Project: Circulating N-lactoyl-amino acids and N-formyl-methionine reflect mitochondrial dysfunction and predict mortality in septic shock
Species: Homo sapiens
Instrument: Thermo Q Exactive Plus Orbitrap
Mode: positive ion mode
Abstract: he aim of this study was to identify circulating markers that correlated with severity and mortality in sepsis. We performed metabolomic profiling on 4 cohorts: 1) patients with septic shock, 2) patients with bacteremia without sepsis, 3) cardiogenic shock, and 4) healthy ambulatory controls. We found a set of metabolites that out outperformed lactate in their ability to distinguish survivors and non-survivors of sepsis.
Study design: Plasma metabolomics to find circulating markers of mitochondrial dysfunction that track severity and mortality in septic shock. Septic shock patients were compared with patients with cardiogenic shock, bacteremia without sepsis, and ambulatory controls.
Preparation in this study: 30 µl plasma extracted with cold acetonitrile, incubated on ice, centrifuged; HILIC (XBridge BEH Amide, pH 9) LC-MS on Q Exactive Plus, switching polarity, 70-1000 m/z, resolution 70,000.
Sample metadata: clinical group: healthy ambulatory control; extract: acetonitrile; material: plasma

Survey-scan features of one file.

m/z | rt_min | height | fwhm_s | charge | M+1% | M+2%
315.055 | 6.79 | 5.1e5 | 8 | - | - | -
104.070 | 6.79 | 1.4e5 | 6 | - | - | -
95.060 | 6.79 | 1.3e5 | 21 | - | - | -
81.045 | 6.79 | 1.1e5 | 141 | - | - | -
162.112 | 6.81 | 6.0e5 | 22 | 1 | 10 | -
683.064 | 6.81 | 4.3e5 | 12 | 1 | 24 | -
393.057 | 6.81 | 2.7e5 | 8 | - | - | -
315.050 | 6.81 | 2.7e5 | 7 | - | - | -
315.267 | 6.81 | 1.9e5 | 11 | - | - | -
975.153 | 6.81 | 1.8e5 | 13 | - | - | -
203.139 | 6.81 | 1.4e5 | 15 | - | - | -
937.206 | 6.81 | 1.3e5 | 6 | - | - | -
429.023 | 6.81 | 1.0e5 | 9 | - | - | -
256.300 | 6.81 | 8.9e4 | 212 | - | - | -
372.101 | 6.81 | 7.3e4 | 6 | - | - | -
182.081 | 6.81 | 7.0e4 | 16 | - | - | -
337.124 | 6.81 | 7.0e4 | 6 | - | - | -
166.086 | 6.81 | 6.7e4 | 10 | - | - | -
315.104 | 6.82 | 5.0e5 | 15 | - | - | -
317.056 | 6.82 | 3.5e5 | 262 | - | - | -
162.076 | 6.82 | 1.8e5 | 23 | - | - | -
136.022 | 6.82 | 1.6e5 | 121 | - | - | -
132.102 | 6.82 | 1.2e5 | 24 | - | - | -
309.093 | 6.82 | 1.0e5 | 6 | - | - | -
144.102 | 6.82 | 9.5e4 | 19 | - | - | -
997.136 | 6.82 | 7.3e4 | 6 | - | - | -
344.014 | 6.82 | 7.2e4 | 18 | - | - | -
370.999 | 6.82 | 5.9e4 | 18 | - | - | -
133.061 | 6.82 | 5.5e4 | 46 | - | - | -
146.118 | 6.82 | 5.1e4 | 29 | - | - | -
172.133 | 6.82 | 5.1e4 | 87 | - | - | -
263.088 | 6.82 | 3.8e4 | 5 | - | - | -
375.008 | 6.84 | 5.1e5 | 17 | 1 | 12 | -
122.081 | 6.84 | 4.5e5 | 6 | - | - | -
667.099 | 6.84 | 2.7e5 | 10 | 1 | 25 | -
349.017 | 6.84 | 2.6e5 | 25 | - | - | -
629.153 | 6.84 | 2.2e5 | 7 | 1 | 36 | -
215.016 | 6.84 | 1.7e5 | 10 | - | - | -
337.143 | 6.84 | 1.5e5 | 16 | - | - | -
315.044 | 6.84 | 1.2e5 | 5 | - | - | -
347.017 | 6.84 | 1.2e5 | 30 | - | - | -
276.119 | 6.84 | 1.1e5 | 12 | - | - | -
523.072 | 6.84 | 1.0e5 | 7 | - | - | -
346.020 | 6.84 | 1.0e5 | 10 | - | - | -
407.213 | 6.84 | 9.3e4 | 7 | - | - | -
85.040 | 6.84 | 8.7e4 | 457 | - | - | -
390.982 | 6.84 | 8.0e4 | 17 | - | - | -
355.113 | 6.84 | 7.3e4 | 5 | - | - | -
959.189 | 6.84 | 7.0e4 | 6 | - | - | -
758.569 | 6.84 | 6.9e4 | 12 | - | - | -
153.158 | 6.84 | 5.5e4 | 20 | - | - | -
152.071 | 6.84 | 5.3e4 | 20 | - | - | -
981.171 | 6.84 | 5.3e4 | 6 | - | - | -
711.063 | 6.84 | 5.3e4 | 16 | - | - | -
120.081 | 6.84 | 4.5e4 | 18 | - | - | -
263.124 | 6.84 | 3.9e4 | 11 | - | - | -
782.568 | 6.84 | 2.9e4 | 17 | - | - | -
171.169 | 6.86 | 7.8e5 | 22 | 1 | 7 | -
84.044 | 6.86 | 6.6e5 | 77 | - | - | -
323.181 | 6.86 | 4.4e5 | 6 | - | - | -
329.201 | 6.86 | 3.2e5 | 6 | - | - | -
104.992 | 6.86 | 2.6e5 | 77 | - | - | -
451.167 | 6.86 | 2.5e5 | 6 | - | - | -
135.096 | 6.86 | 1.8e5 | 23 | - | - | -
124.087 | 6.86 | 1.8e5 | 82 | - | - | -
451.203 | 6.86 | 1.7e5 | 7 | 1 | 24 | -
132.077 | 6.86 | 1.5e5 | 29 | - | - | -
73.076 | 6.86 | 1.4e5 | 22 | - | - | -
689.081 | 6.86 | 1.3e5 | 11 | 1 | 26 | -
396.990 | 6.86 | 1.3e5 | 17 | - | - | -
145.061 | 6.86 | 1.1e5 | 15 | - | - | -
71.060 | 6.86 | 1.1e5 | 12 | - | - | -
351.013 | 6.86 | 9.7e4 | 14 | - | - | -
651.134 | 6.86 | 8.1e4 | 13 | - | - | -
277.103 | 6.86 | 6.6e4 | 5 | - | - | -
174.087 | 6.86 | 5.7e4 | 6 | - | - | -
403.084 | 6.86 | 5.7e4 | 6 | - | - | -
545.053 | 6.86 | 5.2e4 | 8 | - | - | -
451.004 | 6.86 | 5.0e4 | 53 | - | - | -
351.158 | 6.86 | 4.3e4 | 10 | - | - | -
187.126 | 6.86 | 4.0e4 | 15 | - | - | -
157.097 | 6.86 | 3.5e4 | 16 | - | - | -
202.082 | 6.86 | 3.3e4 | 11 | - | - | -
250.111 | 6.86 | 3.2e4 | 15 | - | - | -
152.101 | 6.86 | 3.0e4 | 83 | - | - | -
567.036 | 6.86 | 2.7e4 | 11 | - | - | -
144.077 | 6.86 | 2.7e4 | 16 | - | - | -
473.149 | 6.88 | 4.4e5 | 6 | - | - | -
149.023 | 6.88 | 2.1e5 | 90 | - | - | -
93.065 | 6.88 | 1.6e5 | 55 | - | - | -
351.188 | 6.88 | 9.3e4 | 6 | - | - | -
198.037 | 6.88 | 8.5e4 | 12 | - | - | -
419.177 | 6.88 | 8.1e4 | 10 | - | - | -
148.060 | 6.88 | 8.0e4 | 22 | - | - | -
357.207 | 6.88 | 7.6e4 | 6 | - | - | -
161.038 | 6.88 | 6.3e4 | 7 | - | - | -
204.098 | 6.88 | 5.6e4 | 16 | - | - | -
478.991 | 6.88 | 5.1e4 | 15 | - | - | -
357.233 | 6.88 | 4.4e4 | 5 | - | - | -
315.260 | 6.88 | 4.3e4 | 8 | - | - | -
192.106 | 6.88 | 4.3e4 | 18 | - | - | -
189.096 | 6.88 | 3.9e4 | 7 | - | - | -
160.080 | 6.88 | 3.5e4 | 12 | - | - | -
733.044 | 6.88 | 3.4e4 | 10 | - | - | -
436.983 | 6.88 | 3.3e4 | 18 | - | - | -
216.098 | 6.88 | 3.3e4 | 8 | - | - | -
239.106 | 6.88 | 3.1e4 | 19 | - | - | -
279.056 | 6.88 | 3.1e4 | 70 | - | - | -
257.074 | 6.90 | 3.0e5 | 16 | 1 | 11 | -
176.103 | 6.90 | 1.8e5 | 18 | - | - | -
337.194 | 6.90 | 6.7e4 | 7 | - | - | -
351.213 | 6.90 | 5.9e4 | 6 | - | - | -
342.188 | 6.92 | 3.3e5 | 6 | - | - | -
450.158 | 6.92 | 5.1e4 | 6 | - | - | -
441.145 | 6.92 | 3.9e4 | 5 | - | - | -
118.050 | 6.92 | 2.6e4 | 8 | - | - | -
188.176 | 6.94 | 2.1e5 | 102 | - | - | -
522.203 | 6.94 | 1.7e5 | 7 | - | - | -
232.140 | 6.94 | 9.2e4 | 7 | - | - | -
375.018 | 6.94 | 5.8e4 | 10 | - | - | -
277.139 | 6.94 | 5.3e4 | 10 | - | - | -
325.113 | 6.94 | 5.3e4 | 7 | - | - | -
217.130 | 6.94 | 5.2e4 | 6 | - | - | -
457.010 | 6.94 | 5.2e4 | 12 | - | - | -
158.081 | 6.94 | 4.6e4 | 47 | - | - | -
85.028 | 6.94 | 3.6e4 | 17 | - | - | -
288.087 | 6.94 | 3.5e4 | 65 | - | - | -
82.053 | 6.94 | 3.3e4 | 56 | - | - | -
304.040 | 6.94 | 3.1e4 | 7 | - | - | -
271.090 | 6.94 | 2.9e4 | 9 | - | - | -
377.146 | 6.94 | 2.7e4 | 11 | - | - | -
359.043 | 6.97 | 3.8e5 | 40 | 1 | 11 | -
527.158 | 6.97 | 2.1e5 | 7 | 1 | 26 | -
300.167 | 6.97 | 1.5e5 | 9 | - | - | -
211.069 | 6.97 | 1.2e5 | 13 | - | - | -
317.132 | 6.97 | 1.1e5 | 6 | - | - | -
323.152 | 6.97 | 9.4e4 | 6 | - | - | -
543.132 | 6.97 | 9.4e4 | 6 | - | - | -
119.090 | 6.97 | 8.5e4 | 461 | - | - | -
227.064 | 6.97 | 5.6e4 | 15 | - | - | -
146.081 | 6.97 | 5.2e4 | 462 | - | - | -
283.160 | 6.97 | 4.7e4 | 7 | - | - | -
318.129 | 6.97 | 4.5e4 | 17 | - | - | -
673.116 | 6.97 | 4.4e4 | 16 | - | - | -
263.056 | 6.97 | 4.3e4 | 47 | - | - | -
336.009 | 6.97 | 4.1e4 | 10 | - | - | -
197.053 | 6.97 | 3.7e4 | 14 | - | - | -
494.967 | 6.97 | 3.7e4 | 38 | - | - | -
146.092 | 6.97 | 3.5e4 | 29 | - | - | -
339.126 | 6.97 | 3.4e4 | 7 | - | - | -
227.043 | 6.97 | 3.3e4 | 9 | - | - | -
331.147 | 6.99 | 3.3e5 | 10 | 1 | 14 | -
347.121 | 6.99 | 1.6e5 | 10 | - | - | -
381.025 | 6.99 | 1.5e5 | 41 | - | - | -
353.141 | 6.99 | 1.3e5 | 10 | - | - | -
119.082 | 6.99 | 5.8e4 | 50 | - | - | -
199.069 | 6.99 | 5.4e4 | 19 | - | - | -
151.048 | 6.99 | 4.5e4 | 27 | - | - | -
320.034 | 6.99 | 4.4e4 | 14 | - | - | -
501.198 | 6.99 | 3.9e4 | 14 | - | - | -
359.124 | 7.01 | 1.2e5 | 66 | 1 | 19 | -
332.193 | 7.01 | 8.1e4 | 6 | - | - | -
333.106 | 7.01 | 4.7e4 | 6 | - | - | -
156.070 | 7.01 | 4.2e4 | 10 | - | - | -
239.139 | 7.01 | 3.9e4 | 9 | - | - | -
154.061 | 7.01 | 3.5e4 | 41 | - | - | -
157.074 | 7.03 | 6.4e4 | 38 | - | - | -
247.140 | 7.03 | 6.1e4 | 6 | - | - | -
219.134 | 7.03 | 4.3e4 | 13 | - | - | -
108.056 | 7.03 | 3.9e4 | 75 | - | - | -
93.045 | 7.03 | 3.0e4 | 34 | - | - | -
291.155 | 7.05 | 3.8e5 | 8 | 1 | 12 | -
297.175 | 7.05 | 2.8e5 | 10 | - | - | -
104.071 | 7.05 | 2.4e5 | 91 | - | - | -
314.182 | 7.05 | 1.1e5 | 6 | - | - | -
84.081 | 7.05 | 9.9e4 | 13 | - | - | -
255.134 | 7.05 | 6.9e4 | 6 | - | - | -
198.085 | 7.05 | 6.6e4 | 34 | - | - | -
403.007 | 7.05 | 6.0e4 | 41 | - | - | -
281.048 | 7.05 | 5.5e4 | 62 | - | - | -
214.059 | 7.05 | 5.0e4 | 22 | - | - | -
289.071 | 7.05 | 3.6e4 | 68 | - | - | -
273.144 | 7.05 | 3.3e4 | 9 | - | - | -
339.079 | 7.05 | 3.2e4 | 5 | - | - | -
155.043 | 7.05 | 3.1e4 | 43 | - | - | -
189.123 | 7.05 | 2.7e4 | 11 | - | - | -
263.013 | 7.07 | 4.7e5 | 15 | - | - | -
278.987 | 7.07 | 3.1e5 | 9 | 1 | 5 | 12
169.058 | 7.07 | 2.8e5 | 44 | - | - | -
284.995 | 7.07 | 1.5e5 | 27 | - | - | -
185.032 | 7.07 | 1.1e5 | 30 | - | - | -
306.977 | 7.07 | 6.2e4 | 29 | - | - | -
265.009 | 7.07 | 4.3e4 | 16 | - | - | -
203.053 | 7.07 | 3.0e4 | 60 | - | - | -
322.077 | 7.09 | 3.9e4 | 5 | - | - | -
196.010 | 7.11 | 3.5e4 | 18 | - | - | -
233.150 | 7.16 | 2.2e5 | 6 | - | - | -
225.123 | 7.18 | 3.6e5 | 9 | 1 | 12 | 6
226.116 | 7.20 | 2.3e5 | 12 | 1 | 9 | -
242.090 | 7.20 | 1.4e5 | 10 | - | - | -
